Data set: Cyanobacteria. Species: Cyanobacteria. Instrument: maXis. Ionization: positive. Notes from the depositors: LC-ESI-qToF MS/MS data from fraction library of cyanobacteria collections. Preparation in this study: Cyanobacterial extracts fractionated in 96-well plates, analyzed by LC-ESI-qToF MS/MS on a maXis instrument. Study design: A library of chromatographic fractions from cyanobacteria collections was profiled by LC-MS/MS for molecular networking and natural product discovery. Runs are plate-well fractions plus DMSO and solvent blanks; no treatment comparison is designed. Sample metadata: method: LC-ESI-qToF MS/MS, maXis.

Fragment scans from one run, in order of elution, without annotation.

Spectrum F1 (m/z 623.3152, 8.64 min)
strong (>30%): 491.2034 501.2279 504.2094 519.2357 520.2435 536.2396 537.2478
medium (5-30%): 433.2353 477.2305 492.1985 492.2464 503.2133 563.2338 579.2543

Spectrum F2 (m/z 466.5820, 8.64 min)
strong (>30%): 194.9290 194.9846 199.1324 214.2543 242.2845 243.2943 358.1898 359.1583 383.1638 426.1575 463.2764 463.3038 463.7650 464.2450

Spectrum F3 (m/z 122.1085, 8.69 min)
strong (>30%): 106.0665 107.0718
medium (5-30%): 103.9574 108.0687 120.0826

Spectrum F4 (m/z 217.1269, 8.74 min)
strong (>30%): 135.1038 149.8456 156.0813 201.9110 215.0564 215.1209

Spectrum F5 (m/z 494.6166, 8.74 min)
strong (>30%): 90.9737 177.1126 187.0514 217.0775 218.9166 240.2751 254.1456 270.3288 288.9225 362.9225 438.2412 491.2757 492.2961 492.5623

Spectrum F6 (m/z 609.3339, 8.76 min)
strong (>30%): 550.2565 551.2646
medium (5-30%): 435.2193 450.2404 463.2112 464.2189 477.2283 478.2309 521.2217 533.2557 535.2316 536.2471 537.2457 549.2477

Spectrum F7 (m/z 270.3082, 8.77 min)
strong (>30%): 87.0541 97.0973 112.0706 135.0090 221.1954 233.8539

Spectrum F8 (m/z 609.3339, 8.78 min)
strong (>30%): 550.2571 551.2614
medium (5-30%): 435.2158 449.2313 450.2427 463.2134 464.2148 477.2275 478.2366 533.2520 535.2335 536.2385 549.2510 552.2666

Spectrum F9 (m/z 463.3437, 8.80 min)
strong (>30%): 133.0855 219.0936 242.2813 267.1846 270.9708 320.1786 381.1231 388.2179 392.2271 394.2315 394.8165 400.7215 443.1666 461.2760

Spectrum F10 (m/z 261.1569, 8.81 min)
strong (>30%): 123.9402 221.9510 222.9957 259.0729 259.1109 259.2840

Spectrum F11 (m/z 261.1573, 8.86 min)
strong (>30%): 180.9170 197.1331 198.1177 212.9229 237.9552 258.2820 259.0766 259.1151 259.2874

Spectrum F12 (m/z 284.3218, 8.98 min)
strong (>30%): 88.0748 116.1068 141.9587 173.0927 184.8895 239.1638 242.0713 268.3052

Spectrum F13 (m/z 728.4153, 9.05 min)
strong (>30%): 710.3343 711.3399
medium (5-30%): 226.9519 488.2149 501.2269 502.2296 503.2445 512.2144 626.3314 634.3159 635.3140 651.3202 652.3237 712.3461

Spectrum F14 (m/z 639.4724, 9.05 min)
strong (>30%): 522.2469 570.3154 573.8690 576.9523 637.3013
medium (5-30%): 155.0646 175.9556 331.8885 475.2584 535.3743 549.2515 550.2611 559.2392 564.8197

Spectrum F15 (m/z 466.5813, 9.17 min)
strong (>30%): 129.0943 165.0440 203.0495 221.9776 265.9635 270.3096 386.3540 392.9447 403.2868 420.2768 463.2812 463.7849 464.2167 464.7827

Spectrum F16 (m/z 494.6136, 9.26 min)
strong (>30%): 235.1743 265.1663 270.3137 275.1936 362.9233 369.9156 414.2990 417.7365 421.6579 437.2249 461.2775 463.2797 491.2715 492.5397

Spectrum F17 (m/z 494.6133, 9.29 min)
strong (>30%): 129.0540 144.0720 226.9516 242.2854 252.1619 260.0524 268.3122 356.6989 356.9132 362.9228 376.8017 478.3127 491.3095 492.3014

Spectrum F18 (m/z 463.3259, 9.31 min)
strong (>30%): 127.1441 129.9823 242.2850 242.9141 297.0808 327.9305 363.1687 385.2321 389.7336 398.9678 408.2136 442.0081 461.1532 461.2400

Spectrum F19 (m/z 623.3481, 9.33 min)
strong (>30%): 463.2162 550.2549 551.2576 552.2651
medium (5-30%): 226.9603 294.9343 420.8805 435.2319 436.2252 477.2266 479.2370 521.2253 522.2521 596.2632

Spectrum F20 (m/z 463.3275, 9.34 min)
strong (>30%): 155.1436 162.0518 214.2497 251.1230 260.9287 277.1841 338.8807 357.8040 396.2142 417.2238 461.1232 461.1739 461.2728 461.3326

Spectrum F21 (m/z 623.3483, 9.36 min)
strong (>30%): 550.2538
medium (5-30%): 158.9613 362.9186 463.2054 464.2125 474.9152 477.2192 496.8572 523.8026 540.8757 551.2535 552.2634 621.3801 621.4374

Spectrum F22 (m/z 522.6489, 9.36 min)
strong (>30%): 224.9914 270.3168 271.3188 320.8813 371.1755 394.0390 420.8940 440.2614 456.2780 464.5180 479.2669 506.1433
medium (5-30%): 480.2245 485.2959

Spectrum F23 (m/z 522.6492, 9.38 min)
strong (>30%): 171.0748 173.0794 198.8919 270.3124 288.9185 320.8569 453.1587 454.9734 480.2892 485.3083 487.2741 519.8079 520.1813 520.5810

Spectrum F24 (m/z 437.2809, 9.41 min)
strong (>30%): 163.0026 245.9527 252.8753 276.8487 288.9261 315.1496 329.1846 348.7897 371.1625 381.3015 385.7946 389.2493 434.3347 435.2185

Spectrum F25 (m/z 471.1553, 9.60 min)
strong (>30%): 172.1158 200.9547 286.0334 288.0258 468.5367
medium (5-30%): 128.1412 173.1135 265.9635 406.2267 410.0818 468.4162 468.8178 469.2895 469.3681

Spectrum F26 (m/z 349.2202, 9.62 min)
strong (>30%): 101.0617 190.0531 197.9727 200.9666 205.8248 280.8841 281.9027 292.1667 318.1856 331.3195 333.2891 347.1314 347.1876 347.2692

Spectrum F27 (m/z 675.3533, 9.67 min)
strong (>30%): 216.9235 226.9429 270.9773 362.9196 469.9205 540.9020 565.2842 566.2748 587.2556 589.2752 589.3273 607.3942 641.9240 673.4437

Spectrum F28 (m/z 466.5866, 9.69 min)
strong (>30%): 128.9505 141.1662 175.1121 217.1107 226.9534 262.8672 265.9644 287.1370 329.1670 389.8700 419.2328 463.1791 463.3068 463.7822

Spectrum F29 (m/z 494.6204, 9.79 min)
strong (>30%): 155.1763 156.9489 158.9643 226.9503 288.9198 351.4297 356.1604 374.7829 437.2422 463.2776 485.2720 489.8017 492.2959 492.5428

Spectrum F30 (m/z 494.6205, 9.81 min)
strong (>30%): 173.0749 226.9500 243.2990 270.3189 283.1724 288.9192 308.8067 362.9232 430.9123 453.8275 463.2737 474.3068 491.8210 492.5415
